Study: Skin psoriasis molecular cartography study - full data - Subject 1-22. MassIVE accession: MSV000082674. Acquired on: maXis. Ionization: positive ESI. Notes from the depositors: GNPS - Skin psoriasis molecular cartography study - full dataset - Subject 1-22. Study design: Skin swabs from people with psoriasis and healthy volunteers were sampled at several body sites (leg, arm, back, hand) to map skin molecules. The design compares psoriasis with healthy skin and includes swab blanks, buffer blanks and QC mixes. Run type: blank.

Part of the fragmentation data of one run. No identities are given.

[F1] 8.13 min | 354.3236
mz,intensity
331.3059,100
354.3202,81
332.3041,24
313.2946,22
117.0726,12
131.0880,9
295.2831,9
95.0152,9
99.0602,8
109.1045,6
296.2944,6
135.0831,5
115.0735,5
164.1185,5
253.2391,5
111.0696,5
207.2095,5
97.0437,5
336.3125,5
329.3104,5
159.1176,4
100.0618,4
77.0104,4
123.1141,4
247.2037,4
315.2848,4
333.3100,4
349.3297,4
132.0916,4
147.0847,4
165.1592,3
127.1464,3
145.0711,3
253.1455,3
281.0993,3
145.1041,3

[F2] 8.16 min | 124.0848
mz,intensity
124.0861,100
115.9657,2

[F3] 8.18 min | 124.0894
mz,intensity
124.0863,100
124.0372,17
123.0918,8

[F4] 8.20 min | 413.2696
mz,intensity
413.2677,100
301.1352,11
189.0201,9
211.0376,5
95.0859,5
333.2061,4
212.0414,3
302.1390,3
330.2929,3

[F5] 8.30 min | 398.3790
mz,intensity
338.3381,100
339.3486,32
129.0900,11
321.3188,10
198.1883,10
128.1107,10
341.3515,9
153.1210,9
212.2004,7
213.2010,7
396.4602,7
107.0842,6
303.2996,6
198.9412,5
340.3520,4
154.0760,4
182.1636,3
268.8850,2

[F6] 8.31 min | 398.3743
mz,intensity
338.3449,100
339.3485,21
321.3195,12
357.1398,11
254.9921,8
341.1754,7
182.1639,7
109.1034,7
111.0782,6
95.0853,6
396.2093,6
378.1888,5
121.1004,4
247.2498,4
296.2984,4
322.3100,3
341.2987,2

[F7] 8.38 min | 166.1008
mz,intensity
166.0993,100
124.0891,22
125.0833,18

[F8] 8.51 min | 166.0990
mz,intensity
166.0983,100
124.0859,10
125.0898,8
82.0247,4
148.0851,3

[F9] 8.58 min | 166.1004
mz,intensity
166.0999,100
124.0850,8
107.0641,6
149.0880,5
151.0099,4
85.0373,3

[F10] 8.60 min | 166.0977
mz,intensity
166.0993,100
124.0870,26
151.0163,5

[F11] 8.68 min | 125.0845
mz,intensity
124.0874,100
125.0863,20
124.1179,2
124.0370,1
125.0384,1

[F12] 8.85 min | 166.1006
mz,intensity
166.0981,100
124.0874,12
126.0729,4
125.0738,3
151.0188,1

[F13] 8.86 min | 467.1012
mz,intensity
467.1001,100
137.0558,8
451.3701,6
337.2757,6
349.3153,6
101.0692,5
279.1616,5
263.0561,5
431.0779,5
335.2235,4
361.0184,4
298.3446,4
447.1169,4
432.0773,3

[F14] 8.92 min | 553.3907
mz,intensity
553.3920,100
313.1808,51
550.6277,12
264.1940,10
551.3561,10
269.1288,10
316.1902,8
270.1540,8
127.0668,8
386.1707,8
285.1588,6
314.1734,6
551.4616,6
483.2597,6
169.0470,6
108.0360,5
384.7436,5
476.4181,5
383.1658,5
551.2647,5
535.3405,4
551.6293,4
331.2150,4
499.5048,4
222.0603,3
207.1379,3
551.5994,3
350.1688,3
347.7732,3

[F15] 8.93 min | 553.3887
mz,intensity
553.3919,100
313.1836,71
551.3627,32
225.0402,9
403.1981,9
255.1172,8
251.1259,8
415.2355,8
511.3825,6
242.0706,6
263.1919,5
235.1355,5
401.9426,5
536.5241,4
550.6134,4
550.6485,4
314.1893,4
551.5530,4
407.3679,4
196.8706,3
313.2246,3
551.6289,3
372.8087,2
538.4990,2

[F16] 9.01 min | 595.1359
mz,intensity
474.9995,100
167.0558,100
418.9951,82
476.0081,60
359.0281,42
493.0164,33
420.9914,23
563.0715,22
420.0060,21
476.9992,20
168.0570,19
299.0686,19
239.0905,18
384.9570,17
360.0351,16
149.0443,14
478.0036,12
400.9821,11
401.9879,10
495.0171,10
494.0144,9
564.0776,9
402.9609,9
581.0848,9
147.0679,8
91.0545,8
421.9934,8
491.0501,8
169.0514,7
93.0578,7
403.9659,7
225.0443,7
184.8959,6
496.0100,6
460.9778,6
593.4340,6

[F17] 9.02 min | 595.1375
mz,intensity
167.0541,100
475.0034,95
418.9970,87
476.0066,46
493.0096,45
359.0295,39
477.0020,31
149.0450,27
239.0948,23
494.0239,19
563.0739,19
91.0548,17
419.9990,15
421.0018,13
402.9761,12
168.0561,12
384.9546,9
458.9713,9
169.0561,9
345.9813,9
477.9993,9
299.0660,8
400.9943,8
225.0448,7
565.0903,7
495.0129,7
579.1022,7
310.3118,7
553.4654,7
169.0326,6
549.4930,6
344.9762,6
496.0165,6
565.0666,6
121.0991,6
174.0102,6

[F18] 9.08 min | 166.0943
mz,intensity
166.0980,100
124.0873,19
125.0810,3
83.0574,3
108.0685,3
138.0861,2
136.9363,1

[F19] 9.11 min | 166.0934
mz,intensity
166.0967,100
124.0869,20
123.0915,3
150.0700,3
149.0903,2
125.0685,2

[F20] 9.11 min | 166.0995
mz,intensity
166.0979,100
124.0869,18
125.0724,4
151.0123,2

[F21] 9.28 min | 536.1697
mz,intensity
299.0645,100
503.1071,45
519.1364,33
281.0474,24
300.0617,21
504.1093,20
489.8112,18
520.1418,15
149.0505,15
417.0393,14
521.1282,14
359.0359,13
301.0670,13
505.1084,13
415.0338,12
301.0401,11
265.0159,10
226.0324,9
169.0338,9
318.7858,9
225.0412,9
271.1090,9
483.2298,8
415.8050,8
344.9733,8
360.0422,7
248.9891,7
366.9340,6
488.8175,6
363.2488,6
168.0445,6
361.0298,6
534.2952,6
210.0181,6
241.1035,5
193.1620,5

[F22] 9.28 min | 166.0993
mz,intensity
166.0987,100
124.0885,13
129.0858,3

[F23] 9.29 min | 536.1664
mz,intensity
299.0620,100
536.1703,36
300.0562,20
282.2809,17
503.1175,16
521.1398,15
504.1055,14
281.0495,12
519.1396,10
326.9707,10
520.1417,9
416.0350,8
359.0257,8
344.9742,8
433.0497,8
505.1103,8
415.0326,8
301.0573,7
225.0455,6
168.0564,6
197.0803,6
489.8143,6
288.8035,6
149.0458,5
283.0621,5
167.0529,5
369.0457,5
249.9958,5
487.7899,5
522.1143,5
147.0733,5
281.2896,5
345.9750,5
476.3367,5
300.1163,4
176.0802,4

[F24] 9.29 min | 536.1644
mz,intensity
299.0629,100
536.1654,35
300.0649,21
503.1077,19
239.0973,16
415.0363,15
519.1420,15
282.0499,13
344.9742,11
520.1319,10
281.0516,10
282.2781,10
504.1046,9
283.0306,8
505.1136,8
359.0367,7
521.1428,6
341.0187,6
149.0489,6
301.0576,5
167.0529,5
417.0306,5
285.0276,5
416.0338,4
489.8223,4
223.0673,4
361.0308,4
283.2950,4
265.0309,4
318.7962,4
435.3629,4
418.0546,3
243.1042,3
283.9143,3
345.9845,3
298.9627,3

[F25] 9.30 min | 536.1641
mz,intensity
299.0628,100
503.1057,19
519.1365,18
281.0530,11
415.0339,10
300.0606,10
239.0982,9
283.0292,8
167.0517,8
327.9726,7
504.1145,7
520.1366,7
297.0797,6
301.0650,6
359.0235,6
521.1527,6
282.2774,6
326.9769,6
149.0471,6
533.3481,5
360.0338,5
388.2569,5
416.0324,5
489.8115,5
490.8124,4
371.1672,4
408.7748,4
225.0391,4
282.0528,4
302.0563,4
323.0696,4
248.9897,4
329.9650,4
381.8020,4
203.0899,4
487.8244,4

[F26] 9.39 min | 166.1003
mz,intensity
166.0988,100
124.0873,19
149.0735,3

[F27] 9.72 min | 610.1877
mz,intensity
355.0692,100
610.1832,94
299.0607,54
357.0648,44
356.0798,39
239.0900,38
285.0163,35
300.0632,21
400.9935,21
415.0363,19
419.0096,18
266.0153,16
416.0438,15
372.0950,15
225.0462,14
373.0908,13
577.1296,12
246.1423,12
221.0843,12
253.1365,12
579.1249,11
402.9738,10
420.9904,10
349.1977,10
193.0893,9
211.0444,9
374.0914,9
125.0695,9
233.0233,9
607.7455,9
167.0515,9
268.0180,9
300.1894,9
286.0132,8
165.1628,8
266.9960,8

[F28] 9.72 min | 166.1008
mz,intensity
166.0979,100
124.0885,23
107.0586,2

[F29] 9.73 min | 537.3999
mz,intensity
537.3967,100
381.8105,3
495.2406,2
409.3010,2
489.8025,2
250.1660,2
401.1904,2
417.0841,2
535.2714,2
321.9138,2
193.0755,2
281.2973,2
282.2800,2
447.2564,2
312.1429,2
308.8119,2
464.2286,2
535.4156,2
353.8624,2
522.5599,2
335.7840,2
221.0856,2
297.0757,2
493.2552,2
232.1035,1
471.2587,1
535.3187,1
324.9209,1
518.3878,1
350.2747,1
507.8133,1
366.9922,1
405.9916,1
534.2473,1
318.7884,1
269.0544,1

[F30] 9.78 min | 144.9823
mz,intensity
121.9659,100
144.9813,59
131.9628,14
122.0157,5
124.0953,4
85.0373,3

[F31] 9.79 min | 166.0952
mz,intensity
124.0859,100
149.0726,22
125.0790,10
